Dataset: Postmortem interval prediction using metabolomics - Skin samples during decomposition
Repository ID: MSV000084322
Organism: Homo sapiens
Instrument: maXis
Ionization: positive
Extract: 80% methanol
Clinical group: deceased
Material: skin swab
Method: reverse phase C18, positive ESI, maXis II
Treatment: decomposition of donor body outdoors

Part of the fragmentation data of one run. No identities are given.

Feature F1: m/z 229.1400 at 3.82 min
dominant: 149.061,211.099,213.147,229.139
intermediate: 95.085,106.041,109.096,133.104,148.977,151.097,153.064,155.095,155.114,164.107,165.117,172.097,176.111,211.063,211.123,212.123,212.199,213.106

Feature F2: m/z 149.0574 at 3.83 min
dominant: 149.057
intermediate: 105.027,105.046
minor: 94.062,106.036,131.050

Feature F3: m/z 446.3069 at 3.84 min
dominant: 160.095,444.272,446.306
intermediate: 114.087,118.084,121.068,139.110,160.036,161.096,198.151,211.120,227.116,233.075,260.185,292.194,293.226,311.220,332.210,426.280,428.298,429.249,429.287

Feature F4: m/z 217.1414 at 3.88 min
dominant: 217.140
intermediate: 135.115,153.124
minor: 87.045,97.032,97.064,111.049,111.081,111.101,129.113,137.090,137.118,145.105,154.126,163.112,169.154,171.131,172.131,181.115,185.102,199.130,200.146

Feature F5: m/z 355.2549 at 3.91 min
dominant: 355.259
intermediate: 121.099,189.109,201.190,211.130,293.176,293.212,294.216,311.211,312.218,337.168,353.203,353.244
minor: 155.106,180.133,184.176,227.198,257.181,275.188,320.185,337.226,338.151

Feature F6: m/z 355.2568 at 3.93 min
dominant: 355.257
intermediate: 97.098,125.094,130.118,147.076,163.113,174.121,181.121,183.101,184.163,193.126,211.130,223.135,277.221,319.194,336.227,337.151,337.229,338.171,339.211,339.261,353.219

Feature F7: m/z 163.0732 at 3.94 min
dominant: 105.031,163.071
minor: 91.053,104.993,106.034,107.041

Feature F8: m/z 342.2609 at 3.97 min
dominant: 105.033,156.137,158.153,163.071,211.131,342.259
intermediate: 93.071,125.085,164.070,173.117,198.153,212.136,226.176,228.155,230.177,242.167,270.205,284.189,293.215,324.203,325.195,340.257

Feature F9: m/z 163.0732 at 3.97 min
dominant: 105.035,107.080,119.086,122.089
intermediate: 106.026

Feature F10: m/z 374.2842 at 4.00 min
dominant: 374.286
intermediate: 160.131,201.151,339.198,354.217,356.236
minor: 99.081,167.112,183.121,186.147,188.139,202.148,224.162,225.145,239.162,244.153,311.217,319.169,338.195,339.247,354.267,372.266

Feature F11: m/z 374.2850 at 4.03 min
dominant: 374.288
intermediate: 95.083,163.075,172.102,173.112,184.136,189.109,200.163,201.147,213.146,242.171,246.175,258.098,261.114,293.212,311.211,339.228,355.174,355.227,372.176,372.248,372.280

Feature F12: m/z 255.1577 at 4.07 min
dominant: 163.074,239.123
intermediate: 93.068,105.034,117.091,164.079,255.154
minor: 85.059,106.037,109.065,111.002,123.074,134.077,174.111,181.090,181.118,196.154,210.187,219.138,239.160,240.135,253.219
